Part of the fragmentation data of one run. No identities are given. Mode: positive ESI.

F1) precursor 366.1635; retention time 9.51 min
97.966   10; 143.122   9; 191.901   10; 198.911   10; 199.144   11; 199.179   100; 200.187   8; 237.014   33; 238.018   8; 239.150   10; 262.936   10; 263.078   9; 299.109   9; 310.933   8; 312.948   9; 321.943   8; 325.216   26; 327.222   8; 343.216   13; 351.033   11; 364.156   9; 366.165   14

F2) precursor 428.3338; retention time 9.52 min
95.087   3; 103.039   2; 107.085   3; 121.100   3; 135.115   4; 164.095   3; 189.039   2; 192.030   2; 212.230   2; 247.240   3; 321.287   2; 339.290   100; 340.291   22; 361.408   2; 363.400   3; 364.129   2; 367.281   5; 410.324   6; 411.332   4; 417.813   3; 426.322   4; 428.338   25

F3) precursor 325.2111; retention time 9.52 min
105.033   8; 145.013   11; 157.901   7; 171.014   11; 173.100   9; 221.100   9; 223.982   9; 225.887   7; 233.077   8; 242.929   9; 243.106   10; 247.166   16; 252.935   16; 279.236   7; 284.277   9; 284.888   7; 285.279   7; 286.314   7; 295.130   7; 310.348   9; 323.202   11; 325.213   100

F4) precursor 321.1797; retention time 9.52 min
100.993   12; 111.119   12; 121.100   14; 135.029   11; 148.116   13; 163.152   15; 179.140   11; 196.125   12; 249.189   13; 257.231   13; 258.232   12; 271.105   12; 272.059   14; 273.227   14; 276.287   15; 283.211   14; 285.110   12; 286.988   12; 301.164   16; 303.236   26; 311.151   14; 321.183   100

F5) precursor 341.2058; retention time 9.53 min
105.034   31; 106.041   6; 136.928   5; 149.135   8; 154.949   5; 163.075   100; 186.924   7; 197.983   7; 205.200   7; 215.150   7; 230.248   6; 236.073   6; 257.948   7; 258.994   6; 276.856   5; 295.906   6; 309.090   7; 324.111   7; 339.194   10; 339.254   6; 339.301   7; 341.208   33

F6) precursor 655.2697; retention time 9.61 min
254.139   7; 312.330   8; 315.113   7; 344.069   7; 365.135   39; 366.135   24; 444.196   8; 490.197   8; 557.157   15; 558.161   14; 595.253   8; 597.172   6; 614.182   12; 615.191   8; 616.176   100; 617.183   34; 623.247   12; 627.287   7; 634.209   7; 638.281   7; 653.284   7; 655.275   67

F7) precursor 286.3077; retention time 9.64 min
95.090   13; 123.116   14; 131.002   17; 145.104   13; 148.029   13; 155.926   14; 158.113   17; 160.989   14; 165.043   14; 167.035   14; 177.161   14; 216.926   16; 234.090   14; 237.212   15; 261.840   14; 262.932   12; 264.147   17; 269.226   13; 275.154   13; 280.931   13; 284.157   14; 286.308   100

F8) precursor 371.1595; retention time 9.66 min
99.993   15; 109.102   16; 109.118   22; 137.095   14; 139.107   15; 206.096   18; 228.198   18; 230.184   15; 242.123   17; 249.962   17; 268.076   14; 298.105   14; 311.324   18; 315.127   14; 317.272   14; 335.289   17; 337.072   16; 346.071   16; 352.316   43; 353.321   16; 368.391   15; 371.159   100

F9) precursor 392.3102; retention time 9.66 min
105.037   10; 147.076   11; 149.020   10; 167.035   12; 173.074   10; 207.112   14; 217.029   12; 255.954   10; 293.955   12; 301.213   10; 330.111   12; 333.959   10; 338.115   10; 349.010   13; 351.195   10; 352.067   12; 353.169   10; 355.957   11; 358.161   14; 369.137   12; 376.943   10; 392.313   100

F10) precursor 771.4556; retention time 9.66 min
180.066   17; 243.150   15; 332.194   15; 339.286   22; 365.134   46; 366.136   22; 367.139   15; 396.349   15; 412.166   13; 427.108   22; 428.103   22; 428.327   26; 429.232   14; 433.170   16; 479.248   13; 510.969   14; 659.645   15; 727.922   14; 746.161   14; 767.513   14; 768.509   21; 771.458   100

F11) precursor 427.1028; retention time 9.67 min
123.048   18; 146.103   16; 164.097   16; 171.129   15; 174.073   15; 178.999   25; 197.017   36; 257.140   18; 285.083   17; 300.964   18; 320.203   19; 324.068   18; 339.288   100; 340.285   21; 344.874   17; 363.143   16; 365.134   20; 385.160   15; 399.109   19; 411.342   24; 425.315   16; 427.107   96

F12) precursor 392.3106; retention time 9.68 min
111.125   26; 149.023   20; 167.995   29; 169.091   24; 180.953   24; 181.940   25; 198.992   18; 218.894   22; 247.166   27; 270.960   21; 272.220   19; 306.998   23; 317.048   25; 330.209   18; 335.058   27; 346.069   24; 356.155   24; 358.153   21; 362.127   20; 371.779   20; 390.294   33; 392.316   100

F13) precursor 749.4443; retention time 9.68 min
124.079   14; 247.197   13; 270.977   12; 317.985   11; 365.136   20; 386.185   16; 387.188   11; 444.116   15; 491.599   13; 506.690   11; 512.360   11; 581.248   21; 624.205   11; 674.623   11; 705.932   19; 706.429   11; 707.291   24; 708.286   11; 710.890   12; 726.293   11; 746.958   14; 749.441   100

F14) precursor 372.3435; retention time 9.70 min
109.100   16; 111.114   10; 125.129   11; 153.123   10; 163.074   16; 167.132   11; 167.179   10; 179.181   11; 205.188   15; 207.197   10; 212.200   11; 301.290   18; 310.316   15; 319.143   16; 319.299   16; 336.021   11; 336.101   11; 336.329   21; 337.309   55; 354.336   100; 355.323   46; 367.280   10

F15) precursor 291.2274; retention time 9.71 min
105.029   8; 134.101   9; 147.120   14; 161.062   12; 185.138   9; 186.946   12; 187.147   11; 204.957   10; 205.012   9; 211.045   10; 219.124   13; 221.094   8; 227.244   15; 243.090   11; 245.190   11; 255.215   12; 264.898   14; 273.216   11; 275.239   10; 289.160   13; 289.207   11; 291.228   100

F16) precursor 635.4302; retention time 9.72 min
147.084   8; 189.104   10; 265.154   8; 291.228   9; 294.887   8; 295.975   7; 311.214   9; 349.127   10; 365.134   79; 366.137   30; 390.664   9; 507.273   8; 531.084   8; 595.136   9; 596.015   10; 596.380   8; 610.026   10; 616.168   8; 617.822   9; 619.719   8; 632.186   10; 635.434   100

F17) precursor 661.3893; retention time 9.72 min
135.101   9; 146.091   10; 177.108   9; 319.234   12; 324.104   10; 331.197   11; 341.215   21; 342.209   30; 343.224   15; 365.134   100; 366.139   20; 397.748   13; 408.875   9; 428.251   9; 469.538   10; 561.885   10; 598.047   11; 617.177   51; 618.184   29; 632.237   10; 640.022   9; 661.396   88

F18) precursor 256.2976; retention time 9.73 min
91.055   10; 111.113   9; 120.053   13; 126.098   10; 144.006   10; 156.954   10; 160.992   9; 178.999   9; 183.910   12; 186.095   9; 186.924   11; 196.125   10; 205.112   13; 207.932   10; 219.204   12; 224.161   10; 226.917   10; 229.982   12; 231.115   13; 249.934   9; 250.942   11; 256.300   100

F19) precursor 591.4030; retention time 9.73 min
102.064   9; 204.081   7; 325.173   8; 365.133   20; 367.143   6; 369.879   6; 391.313   6; 444.095   6; 448.215   6; 465.566   8; 482.945   10; 501.989   8; 515.283   9; 521.578   7; 529.283   7; 534.396   6; 551.834   11; 567.892   9; 570.456   9; 588.203   8; 589.024   6; 591.408   100

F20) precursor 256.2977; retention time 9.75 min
115.077   7; 145.099   4; 149.143   7; 153.131   7; 161.991   4; 171.924   9; 173.150   7; 175.075   9; 199.957   6; 200.988   10; 207.117   9; 219.180   10; 219.207   7; 225.041   9; 226.084   8; 228.145   9; 229.117   5; 232.212   4; 245.081   9; 254.028   5; 256.300   100

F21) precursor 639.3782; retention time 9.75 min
95.086   5; 135.080   3; 212.166   4; 337.104   5; 341.208   100; 341.266   4; 342.217   17; 343.216   6; 345.107   4; 354.116   3; 466.881   4; 521.969   4; 563.339   5; 574.151   3; 610.011   4; 614.658   6; 636.362   4; 636.439   7; 636.886   5; 637.187   3; 637.400   4; 639.385   44

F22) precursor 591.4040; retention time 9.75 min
166.100   11; 209.991   10; 226.177   11; 243.156   12; 246.866   10; 254.145   10; 277.088   10; 289.194   13; 292.194   10; 333.196   10; 341.030   11; 365.137   18; 366.130   13; 372.152   10; 373.239   12; 422.210   12; 451.512   11; 463.250   12; 498.401   10; 548.281   10; 551.203   10; 591.408   100

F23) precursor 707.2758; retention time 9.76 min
121.104   7; 135.001   7; 149.092   7; 225.107   7; 274.883   7; 342.218   7; 365.135   100; 366.135   38; 367.151   7; 368.150   8; 390.296   9; 391.163   7; 392.313   11; 407.890   7; 408.888   21; 414.764   8; 618.164   7; 626.305   8; 660.149   7; 660.427   7; 661.154   7; 705.427   31

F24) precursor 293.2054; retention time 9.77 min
105.069   10; 130.930   9; 133.096   11; 162.973   10; 175.159   11; 190.909   10; 191.140   8; 202.053   7; 210.953   8; 211.931   9; 212.900   10; 214.159   7; 215.028   9; 216.194   10; 217.102   8; 220.934   9; 240.960   12; 244.897   9; 257.235   7; 259.032   16; 291.228   12; 293.208   100

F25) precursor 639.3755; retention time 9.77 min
124.077   9; 137.095   8; 240.028   7; 323.196   7; 323.975   8; 325.223   7; 328.248   7; 338.957   7; 339.179   8; 341.206   100; 342.217   28; 350.314   7; 366.143   7; 449.480   7; 529.466   8; 568.390   7; 598.125   7; 614.675   7; 632.316   8; 636.216   7; 636.372   8; 639.380   77

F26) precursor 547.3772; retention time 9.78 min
129.932   10; 135.119   10; 147.115   9; 177.114   10; 180.074   10; 286.887   10; 384.032   11; 392.305   9; 393.832   10; 415.112   9; 423.843   10; 463.889   16; 469.823   10; 478.016   11; 484.915   10; 485.341   11; 490.484   11; 492.487   11; 505.199   9; 535.265   12; 541.194   9; 547.379   100

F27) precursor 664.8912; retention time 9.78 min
228.905   8; 315.201   7; 343.219   7; 362.913   100; 363.915   10; 364.783   7; 364.910   47; 365.135   70; 365.915   21; 366.910   8; 367.138   16; 380.926   14; 382.924   7; 417.394   7; 433.224   6; 478.120   6; 501.316   6; 617.362   7; 661.892   20; 662.398   15; 662.898   20; 664.894   9

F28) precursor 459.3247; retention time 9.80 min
158.101   6; 169.037   8; 261.946   11; 269.126   6; 280.941   8; 281.125   7; 281.195   7; 283.254   7; 319.196   7; 327.239   7; 344.021   8; 352.190   6; 374.055   7; 375.187   6; 403.172   6; 416.009   6; 420.178   8; 431.205   7; 433.075   6; 439.389   6; 440.149   9; 459.328   100

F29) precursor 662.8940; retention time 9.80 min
160.117   13; 177.111   14; 228.908   19; 246.915   15; 256.911   12; 296.208   12; 309.272   15; 327.226   25; 341.205   31; 361.250   14; 362.914   100; 363.908   27; 364.911   43; 365.135   48; 366.914   18; 380.922   52; 382.910   13; 428.955   12; 590.904   13; 618.185   26; 661.391   19; 662.898   46

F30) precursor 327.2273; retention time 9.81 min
120.094   4; 135.082   4; 139.029   4; 155.020   4; 221.144   4; 222.911   4; 243.050   5; 244.918   4; 250.063   4; 264.128   5; 267.076   4; 280.944   5; 283.284   6; 286.169   4; 286.320   4; 287.939   4; 307.176   4; 319.082   4; 324.186   4; 325.210   21; 325.264   4; 327.229   100

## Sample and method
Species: Fusobacterium nucleatum
Acquired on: maXis
Preparation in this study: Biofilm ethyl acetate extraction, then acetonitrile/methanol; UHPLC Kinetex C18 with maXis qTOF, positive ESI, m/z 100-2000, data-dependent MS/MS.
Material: biofilm extract
Project: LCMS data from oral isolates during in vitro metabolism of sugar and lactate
